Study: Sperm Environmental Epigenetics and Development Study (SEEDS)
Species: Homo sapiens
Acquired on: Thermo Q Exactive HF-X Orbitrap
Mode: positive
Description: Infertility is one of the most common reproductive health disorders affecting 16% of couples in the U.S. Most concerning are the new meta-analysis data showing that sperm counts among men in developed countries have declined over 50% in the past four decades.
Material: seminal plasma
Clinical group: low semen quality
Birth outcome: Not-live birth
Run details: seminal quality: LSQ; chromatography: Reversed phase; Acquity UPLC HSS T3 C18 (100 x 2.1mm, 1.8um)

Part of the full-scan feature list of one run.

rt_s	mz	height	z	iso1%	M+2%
623	74.2947	2.7e6	-	-	-
623	243.1377	2.7e6	-	-	-
623	131.0492	2.5e6	-	-	-
623	133.1012	2.5e6	-	-	-
623	253.1585	2.4e6	-	-	-
623	147.1168	2.4e6	-	-	-
623	197.0960	2.3e6	-	-	-
623	205.1222	2.3e6	-	-	-
623	257.1532	2.1e6	-	-	-
623	219.1015	2.1e6	-	-	-
623	165.0910	2.0e6	-	-	-
623	203.1430	2.0e6	-	-	-
623	361.1840	2.0e6	-	-	-
623	197.1324	2.0e6	-	-	-
623	233.1170	1.9e6	-	-	-
623	207.1379	1.7e6	-	-	-
623	111.0804	1.6e6	-	-	-
623	173.1324	1.6e6	-	-	-
624	739.3729	2.4e7	1	42	-
624	83.2998	2.2e7	-	-	-
624	93.2978	1.5e7	-	-	-
624	755.3439	1.4e7	-	-	-
624	389.1718	1.4e7	1	20	-
624	754.3364	1.3e7	-	-	-
624	93.2988	1.1e7	-	-	-
624	405.1357	9.2e6	1	26	70
624	219.1378	9.1e6	-	-	-
624	183.1168	4.7e6	-	-	-
624	745.3898	3.9e6	1	54	-
624	201.0909	3.5e6	-	-	-
624	94.0413	3.4e6	-	-	-
624	165.0698	3.1e6	-	-	-
624	386.1172	3.0e6	-	-	-
624	93.5486	3.0e6	-	-	-
624	357.2244	2.9e6	-	-	-
624	370.1894	2.7e6	-	-	-
624	142.0777	2.5e6	-	-	-
624	446.1387	2.5e6	-	-	-
624	93.5496	2.3e6	-	-	-
624	183.0801	2.2e6	-	-	-
624	404.1385	2.0e6	-	-	-
624	215.1429	2.0e6	-	-	-
626	395.1802	9.7e6	1	21	9
626	418.1433	7.6e6	1	19	-
626	387.1251	6.6e6	1	25	17
626	434.2899	4.1e6	1	32	-
626	409.1315	2.4e6	-	-	-
626	435.1684	2.2e6	-	-	-
626	404.1277	1.9e6	-	-	-
627	466.2797	2.2e7	-	-	-
627	417.2244	6.4e6	-	-	-
627	134.9964	5.8e6	-	-	-
627	362.1992	3.9e6	-	-	-
627	359.2213	3.3e6	-	-	-
628	391.2087	9.0e6	-	-	-
628	193.1199	2.4e6	-	-	-
630	421.2558	9.7e6	-	-	-
630	345.2422	5.0e6	-	-	-
630	381.2633	3.1e6	-	-	-
630	327.2316	2.7e6	-	-	-
630	241.1409	1.8e6	-	-	-
630	363.2527	1.7e6	-	-	-
631	173.0288	1.6e7	-	-	-
631	132.9583	1.1e7	-	-	-
631	347.1827	2.8e6	-	-	-
631	406.2585	1.8e6	-	-	-
633	868.5210	3.3e6	-	-	-
633	407.2666	1.9e6	-	-	-
634	403.2110	3.4e7	1	22	-
634	421.2216	2.8e7	1	25	-
634	385.2006	1.1e7	-	-	-
634	389.1930	6.8e6	-	-	-
634	367.1900	6.3e6	-	-	-
634	236.0714	6.3e6	-	-	-
634	214.0895	5.1e6	-	-	-
636	417.2244	2.9e7	1	24	-
636	347.2213	2.7e7	1	24	-
636	359.2213	2.4e7	1	24	-
636	421.1894	1.5e7	1	22	-
636	341.2107	1.5e7	-	-	-
636	377.2316	1.2e7	1	22	-
636	189.0909	8.3e6	-	-	-
636	383.2424	8.1e6	1	24	-
636	246.2426	7.2e6	-	-	-
636	279.1740	6.9e6	-	-	-
636	329.2107	6.2e6	-	-	-
636	323.2002	5.7e6	-	-	-
636	213.1272	4.7e6	-	-	-
636	427.2065	3.8e6	-	-	-
636	437.1622	3.8e6	-	-	-
636	269.1897	3.6e6	-	-	-
636	418.1433	3.5e6	-	-	-
636	866.5052	3.4e6	-	-	-
636	433.1896	3.3e6	-	-	-
636	287.2003	3.2e6	-	-	-
636	231.1378	3.2e6	-	-	-
636	273.1845	3.1e6	-	-	-
636	261.1846	3.1e6	-	-	-
636	439.1622	2.8e6	-	-	-
636	395.1802	2.8e6	-	-	-
